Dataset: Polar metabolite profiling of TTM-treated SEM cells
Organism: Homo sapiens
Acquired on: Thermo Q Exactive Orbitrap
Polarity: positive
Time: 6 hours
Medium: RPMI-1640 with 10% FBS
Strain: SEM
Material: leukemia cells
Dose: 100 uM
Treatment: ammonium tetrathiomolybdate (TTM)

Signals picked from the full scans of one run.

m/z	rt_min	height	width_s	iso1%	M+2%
253.129	2.90	1.9e5	15	-	-
254.066	2.90	1.9e5	38	-	-
424.364	2.90	1.8e5	114	-	-
591.405	2.90	1.8e5	80	-	-
188.129	2.90	1.7e5	21	-	-
181.098	2.92	4.7e5	23	-	-
140.082	2.92	3.9e5	17	-	-
167.093	2.92	1.9e5	12	-	-
326.254	2.92	1.3e5	15	-	-
247.167	2.92	1.2e5	8	-	-
498.881	2.94	3.4e5	23	-	-
283.093	2.94	1.5e5	12	-	-
414.044	2.94	1.2e5	13	-	-
142.070	2.96	3.9e5	18	-	-
224.056	2.96	2.7e5	25	-	-
154.087	2.96	2.4e5	45	-	-
236.104	2.96	1.3e5	13	-	-
504.889	2.96	1.3e5	9	-	-
282.098	2.96	1.3e5	18	-	-
162.055	2.96	1.0e5	7	-	-
188.092	2.98	4.1e5	25	-	-
242.285	2.98	2.6e5	59	-	-
223.108	2.98	1.7e5	44	-	-
693.995	2.98	1.4e5	8	-	-
205.098	2.98	1.2e5	7	-	-
214.108	2.98	1.2e5	14	-	-
174.113	2.98	1.2e5	13	-	-
210.197	3.00	3.1e5	92	-	-
116.144	3.00	2.2e5	105	-	-
164.071	3.00	1.9e5	27	-	-
314.088	3.00	1.2e5	10	-	-
319.130	3.00	1.2e5	7	-	-
181.087	3.00	1.1e5	9	-	-
482.907	3.02	4.8e5	36	-	-
202.108	3.02	3.2e5	17	-	-
237.088	3.02	2.9e5	30	-	-
238.119	3.02	2.7e5	33	-	-
196.109	3.02	2.7e5	23	-	-
184.109	3.02	2.1e5	20	-	-
344.098	3.02	1.9e5	37	-	-
452.396	3.02	1.3e5	39	-	-
313.177	3.02	1.3e5	8	-	-
152.035	3.02	1.2e5	12	-	-
221.104	3.02	1.2e5	8	-	-
246.098	3.02	1.2e5	15	-	-
449.339	3.02	1.1e5	21	-	-
773.589	3.02	1.1e5	17	-	-
97.076	3.04	8.2e5	13	-	-
212.103	3.04	3.3e5	53	-	-
193.062	3.04	2.7e5	23	-	-
156.150	3.04	2.3e5	54	-	-
844.654	3.04	1.8e5	14	-	-
222.077	3.04	1.7e5	44	-	-
164.067	3.04	1.6e5	16	-	-
403.307	3.04	1.5e5	16	-	-
279.098	3.04	1.4e5	7	-	-
794.570	3.04	1.4e5	9	-	-
190.098	3.06	8.0e5	14	-	-
195.077	3.06	4.5e5	49	-	-
108.045	3.06	3.9e5	15	-	-
252.087	3.06	2.4e5	30	-	-
204.124	3.06	1.9e5	18	-	-
159.150	3.06	1.9e5	119	-	-
113.075	3.06	1.6e5	6	-	-
143.155	3.06	1.5e5	33	-	-
170.045	3.08	6.7e5	17	-	-
505.983	3.08	2.8e5	21	-	-
154.991	3.08	1.9e5	17	-	-
157.134	3.08	1.8e5	60	-	-
136.087	3.08	1.8e5	10	-	-
172.097	3.08	1.7e5	47	-	-
271.129	3.08	1.4e5	9	-	-
117.114	3.08	1.3e5	8	-	-
187.072	3.10	5.7e5	21	-	-
479.947	3.10	5.3e5	43	-	-
478.955	3.10	5.3e5	39	-	-
288.109	3.10	1.4e5	16	-	-
128.071	3.10	1.4e5	15	-	-
194.093	3.11	3.2e5	36	-	-
904.593	3.11	2.6e5	26	-	-
311.124	3.11	1.6e5	8	-	-
468.391	3.11	1.3e5	43	-	-
233.093	3.13	1.8e5	21	-	-
254.103	3.13	1.5e5	33	-	-
132.102	3.13	1.5e5	13	-	-
219.077	3.13	1.3e5	21	-	-
253.082	3.13	1.3e5	9	-	-
347.145	3.15	6.9e5	15	-	-
91.054	3.15	2.9e5	10	-	-
100.112	3.15	2.5e5	96	-	-
185.076	3.15	2.2e5	11	-	-
142.050	3.15	1.6e5	17	-	-
114.111	3.15	1.5e5	68	-	-
408.370	3.15	1.4e5	49	-	-
175.124	3.15	1.1e5	8	-	-
185.080	3.17	7.1e5	20	-	-
311.074	3.17	4.4e5	15	-	-
833.590	3.17	2.3e5	34	-	-
101.071	3.19	3.3e5	37	-	-
307.077	3.19	2.7e5	17	-	-
185.108	3.19	2.3e5	6	-	-
119.090	3.19	1.6e5	9	-	-
116.107	3.19	1.5e5	20	-	-
185.106	3.21	4.7e5	22	-	-
751.547	3.21	2.0e5	30	-	-
90.092	3.21	1.9e5	74	-	-
192.066	3.21	1.5e5	36	-	-
208.109	3.23	8.3e5	20	-	-
192.082	3.23	5.4e5	11	-	-
342.135	3.23	3.8e5	11	-	-
807.574	3.23	2.7e5	18	-	-
376.167	3.23	2.7e5	15	-	-
401.185	3.23	2.6e5	8	-	-
792.556	3.23	2.5e5	39	-	-
169.061	3.23	2.4e5	48	-	-
213.124	3.23	1.9e5	59	-	-
278.146	3.23	1.6e5	11	-	-
208.155	3.23	1.4e5	14	-	-
208.082	3.25	8.9e5	11	-	-
263.070	3.25	6.7e5	16	-	-
532.017	3.25	5.9e5	22	-	-
599.059	3.25	5.9e5	22	-	-
119.061	3.25	5.9e5	26	-	-
357.130	3.25	3.8e5	93	-	-
545.060	3.25	3.5e5	20	-	-
766.539	3.25	3.4e5	40	-	-
122.080	3.25	3.4e5	33	-	-
441.272	3.25	3.4e5	7	-	-
489.001	3.25	3.1e5	13	-	-
154.074	3.25	2.6e5	25	-	-
755.579	3.25	2.1e5	11	-	-
154.045	3.25	1.9e5	99	-	-
249.088	3.25	1.8e5	36	-	-
87.399	3.25	1.4e5	16	-	-
662.023	3.27	5.8e5	21	-	-
706.540	3.27	4.3e5	30	-	-
217.119	3.27	3.6e5	13	-	-
702.544	3.27	2.9e5	41	-	-
241.119	3.27	2.7e5	70	-	-
157.170	3.27	2.3e5	53	-	-
906.607	3.27	2.1e5	16	-	-
154.098	3.27	1.9e5	40	-	-
253.192	3.27	1.8e5	11	-	-
775.606	3.27	1.7e5	17	-	-
136.022	3.27	1.6e5	100	-	-
699.001	3.27	1.6e5	15	-	-
121.040	3.27	1.6e5	7	-	-
315.123	3.29	3.0e5	24	-	-
905.896	3.29	1.8e5	5	-	-
253.119	3.29	1.7e5	28	-	-
155.107	3.29	1.4e5	9	-	-
211.089	3.31	9.2e5	32	-	-
111.056	3.31	8.8e5	22	-	-
311.034	3.31	5.9e5	33	-	-
367.044	3.31	5.3e5	20	-	-
724.529	3.31	4.1e5	31	-	-
210.077	3.31	3.3e5	109	-	-
185.112	3.31	2.9e5	14	-	-
351.027	3.31	2.4e5	29	-	-
366.048	3.31	2.1e5	8	-	-
213.059	3.31	2.1e5	16	-	-
123.092	3.31	2.0e5	7	-	-
87.399	3.31	1.5e5	20	-	-
152.071	3.33	6.9e5	37	-	-
113.066	3.33	5.1e5	11	-	-
346.071	3.33	4.8e5	30	-	-
881.879	3.33	4.3e5	16	49	-
86.060	3.33	3.4e5	24	-	-
91.054	3.33	2.8e5	18	-	-
124.040	3.33	2.7e5	23	-	-
113.064	3.33	2.6e5	6	-	-
288.070	3.33	2.5e5	28	-	-
900.861	3.33	2.2e5	17	-	-
191.165	3.33	2.1e5	65	-	-
362.370	3.33	1.7e5	29	-	-
283.176	3.33	1.5e5	6	-	-
266.114	3.33	1.4e5	15	-	-
305.142	3.34	3.3e5	9	-	-
238.072	3.34	3.1e5	64	-	-
838.631	3.34	1.8e5	24	-	-
285.109	3.36	8.3e5	25	-	-
894.854	3.36	5.3e5	15	34	60
270.316	3.36	5.0e5	44	-	-
329.044	3.36	3.5e5	16	-	-
267.098	3.36	3.4e5	55	-	-
835.606	3.36	3.3e5	30	-	-
207.018	3.36	3.2e5	45	-	-
488.009	3.36	3.0e5	26	-	-
251.165	3.36	2.7e5	11	-	-
256.176	3.36	2.6e5	10	-	-
700.574	3.36	2.5e5	32	-	-
118.123	3.36	2.4e5	33	-	-
138.079	3.36	2.2e5	30	-	-
341.045	3.36	2.1e5	11	-	-
109.040	3.36	2.0e5	7	-	-
184.074	3.36	1.9e5	10	-	-
193.002	3.36	1.9e5	28	-	-
876.924	3.38	5.0e5	20	47	-
150.055	3.38	4.9e5	28	-	-
264.079	3.38	2.4e5	28	-	-
482.406	3.38	2.4e5	41	-	-
142.621	3.38	2.4e5	18	-	-
175.054	3.38	2.2e5	17	-	-
252.087	3.38	2.1e5	53	-	-
84.509	3.38	1.8e5	41	-	-
112.040	3.38	1.7e5	26	-	-
316.103	3.38	1.6e5	9	-	-
196.127	3.38	1.6e5	9	-	-
806.572	3.40	3.9e5	39	-	-
459.995	3.40	3.4e5	22	-	-
135.056	3.40	2.8e5	29	-	-
113.078	3.40	2.7e5	8	-	-
332.150	3.40	2.3e5	36	-	-
536.167	3.40	2.2e5	28	-	-
150.065	3.40	2.0e5	11	-	-
123.081	3.40	1.9e5	11	-	-
767.542	3.40	1.7e5	9	-	-
234.134	3.42	5.8e5	30	-	-
327.136	3.42	2.3e5	7	-	-
469.909	3.42	2.2e5	20	-	-
141.139	3.42	2.2e5	93	-	-
548.012	3.42	2.1e5	7	-	-
707.542	3.42	2.0e5	26	-	-
241.151	3.42	1.9e5	23	-	-
157.069	3.42	1.5e5	10	-	-
156.078	3.42	1.5e5	7	-	-
147.056	3.44	3.9e5	16	-	-
210.093	3.44	2.0e5	14	-	-
400.245	3.44	2.0e5	61	-	-
229.200	3.44	1.9e5	25	-	-
384.296	3.44	1.7e5	9	-	-
748.580	3.44	1.7e5	11	-	-
773.625	3.44	1.6e5	33	-	-
255.098	3.46	4.6e5	41	-	-
226.071	3.46	4.0e5	33	-	-
211.108	3.46	3.8e5	76	-	-
160.043	3.46	3.8e5	33	-	-
242.114	3.46	3.8e5	25	-	-
172.117	3.46	3.4e5	98	-	-
297.109	3.46	2.8e5	34	-	-
445.929	3.46	2.6e5	21	-	-
816.645	3.46	2.0e5	21	-	-
139.039	3.46	1.8e5	14	-	-
704.525	3.46	1.7e5	18	-	-
268.130	3.46	1.5e5	11	-	-
846.907	3.48	7.6e5	11	38	23
127.051	3.48	6.2e5	23	-	-
237.049	3.48	2.7e5	5	-	-
383.075	3.48	2.2e5	41	-	-
254.066	3.48	2.1e5	39	-	-
352.061	3.48	1.7e5	17	-	-
224.056	3.48	1.5e5	6	-	-
523.957	3.50	7.3e5	24	-	-
122.072	3.50	7.1e5	16	-	-
155.046	3.50	7.0e5	16	-	-
446.005	3.50	6.7e5	33	-	-
354.076	3.50	3.0e5	22	-	-
468.390	3.50	1.9e5	25	-	-
222.077	3.50	1.8e5	13	-	-
200.103	3.50	1.8e5	49	-	-
309.109	3.50	1.6e5	14	-	-
274.275	3.50	1.5e5	17	-	-
217.082	3.52	5.6e5	16	-	-
214.072	3.54	7.7e5	87	-	-
170.093	3.54	4.4e5	20	-	-
229.119	3.54	4.2e5	41	-	-
189.087	3.54	4.0e5	16	-	-
807.575	3.54	2.6e5	10	-	-
421.319	3.54	2.4e5	23	-	-
778.575	3.54	2.0e5	14	-	-
513.087	3.54	1.9e5	14	-	-
383.219	3.54	1.9e5	48	-	-
116.071	3.54	1.8e5	56	-	-
136.087	3.54	1.8e5	14	-	-
524.373	3.54	1.7e5	14	-	-
773.589	3.54	1.6e5	14	-	-
84.508	3.54	1.6e5	39	-	-
286.140	3.54	1.4e5	31	-	-
197.056	3.55	8.1e5	15	-	-
449.969	3.55	7.5e5	36	-	-
214.091	3.55	4.8e5	97	-	-
273.120	3.55	4.8e5	13	-	-
172.074	3.55	2.6e5	18	-	-
176.071	3.55	2.4e5	25	-	-
176.082	3.55	2.3e5	13	-	-
313.177	3.55	2.2e5	45	-	-
111.494	3.55	2.2e5	32	-	-
380.338	3.55	1.8e5	47	-	-
422.979	3.55	1.7e5	13	-	-
140.082	3.55	1.7e5	45	-	-
328.104	3.55	1.3e5	23	-	-
223.072	3.55	1.2e5	10	-	-
213.099	3.57	6.8e5	75	-	-
215.067	3.57	3.9e5	16	-	-
428.952	3.57	2.9e5	24	-	-
301.104	3.57	2.5e5	23	-	-
224.092	3.57	2.3e5	76	-	-
756.555	3.57	1.8e5	7	-	-
663.456	3.57	1.8e5	30	-	-
311.124	3.57	1.8e5	13	-	-
776.559	3.57	1.7e5	14	-	-
229.091	3.57	1.7e5	14	-	-
207.077	3.57	1.6e5	10	-	-
248.077	3.57	1.3e5	8	-	-
150.113	3.59	4.1e5	18	-	-
283.093	3.59	2.3e5	20	-	-
245.066	3.59	2.1e5	22	-	-
194.082	3.59	1.7e5	7	-	-
128.071	3.59	1.6e5	9	-	-
253.119	3.59	1.4e5	10	-	-
212.091	3.59	1.3e5	13	-	-
412.938	3.61	3.0e5	32	-	-
344.229	3.61	1.8e5	54	-	-
224.104	3.63	3.7e5	33	-	-
112.095	3.63	1.5e5	20	-	-
194.085	3.63	1.3e5	7	-	-
459.069	3.65	3.4e5	33	-	-
268.105	3.65	3.2e5	18	-	-
248.113	3.65	2.1e5	48	-	-
282.098	3.65	1.6e5	20	-	-
222.097	3.65	1.3e5	15	-	-
157.134	3.65	1.0e5	9	-	-
251.176	3.65	9.6e4	11	-	-
242.103	3.67	3.6e5	45	-	-
384.296	3.67	1.7e5	25	-	-
298.093	3.67	1.7e5	21	-	-
254.114	3.67	1.3e5	16	-	-
800.617	3.67	1.0e5	7	-	-
185.070	3.67	9.4e4	11	-	-
842.955	3.69	3.1e5	30	-	-
230.066	3.69	2.4e5	34	-	-
283.176	3.69	2.0e5	47	-	-
116.144	3.69	1.9e5	94	-	-
185.075	3.69	1.9e5	5	-	-
100.076	3.69	1.5e5	9	-	-
256.176	3.71	2.8e5	34	-	-
526.433	3.71	1.7e5	52	-	-
393.160	3.71	1.2e5	9	-	-
285.055	3.73	2.3e5	21	-	-
424.364	3.73	2.1e5	15	-	-
210.092	3.73	2.1e5	22	-	-
403.307	3.73	1.9e5	14	-	-
240.153	3.73	1.5e5	20	-	-
253.082	3.73	1.5e5	11	-	-
113.077	3.73	1.2e5	13	-	-
452.397	3.73	1.1e5	8	-	-
203.103	3.75	1.8e5	28	-	-
420.958	3.75	1.6e5	24	-	-
155.107	3.75	1.2e5	8	-	-
74.060	3.77	2.2e5	23	-	-
512.417	3.77	1.6e5	21	-	-
123.092	3.77	1.5e5	60	-	-
327.120	3.77	1.4e5	14	-	-
109.102	3.77	1.4e5	18	-	-
835.605	3.77	1.4e5	13	-	-
331.003	3.77	1.1e5	14	-	-
153.103	3.78	1.7e5	20	-	-
128.071	3.78	1.1e5	9	-	-
84.064	3.78	1.0e5	10	-	-
841.952	3.80	8.6e5	33	-	-
151.087	3.80	2.7e5	49	-	-
843.950	3.80	2.4e5	31	-	-
196.127	3.80	1.7e5	30	-	-
185.109	3.80	1.6e5	22	-	-
254.103	3.80	1.4e5	9	-	-
180.087	3.80	1.2e5	10	-	-
185.086	3.82	7.6e5	15	-	-
156.077	3.82	1.8e5	25	-	-
408.370	3.82	1.7e5	26	-	-
259.129	3.82	1.3e5	37	-	-
84.509	3.82	1.0e5	24	-	-
278.248	3.82	9.6e4	7	-	-
871.946	3.84	1.6e5	10	-	-
90.092	3.84	1.5e5	51	-	-
185.045	3.84	1.0e5	13	-	-
113.067	3.86	2.7e5	6	-	-
817.935	3.88	1.9e5	71	-	-
275.124	3.88	1.5e5	14	-	-
667.030	3.88	1.3e5	10	-	-
274.275	3.88	1.3e5	9	-	-
308.280	3.88	1.2e5	16	-	-
109.053	3.88	1.1e5	9	-	-
168.114	3.90	2.4e5	28	-	-
904.592	3.90	1.2e5	14	-	-
314.088	3.92	3.6e5	21	-	-
134.118	3.92	3.0e5	21	-	-
304.103	3.92	1.6e5	20	-	-
493.981	3.92	1.4e5	83	-	-
154.045	3.92	1.2e5	33	-	-
169.134	3.92	1.1e5	7	-	-
123.081	3.94	1.4e5	31	-	-
302.088	3.94	1.2e5	11	-	-
139.051	3.96	8.9e5	26	-	-
228.098	3.96	2.2e5	45	-	-
414.044	3.96	1.6e5	13	-	-
110.060	3.96	1.6e5	56	-	-
155.107	3.96	1.3e5	8	-	-
100.076	3.96	1.3e5	26	-	-
101.060	3.96	1.0e5	13	-	-
241.100	3.98	2.1e5	20	-	-
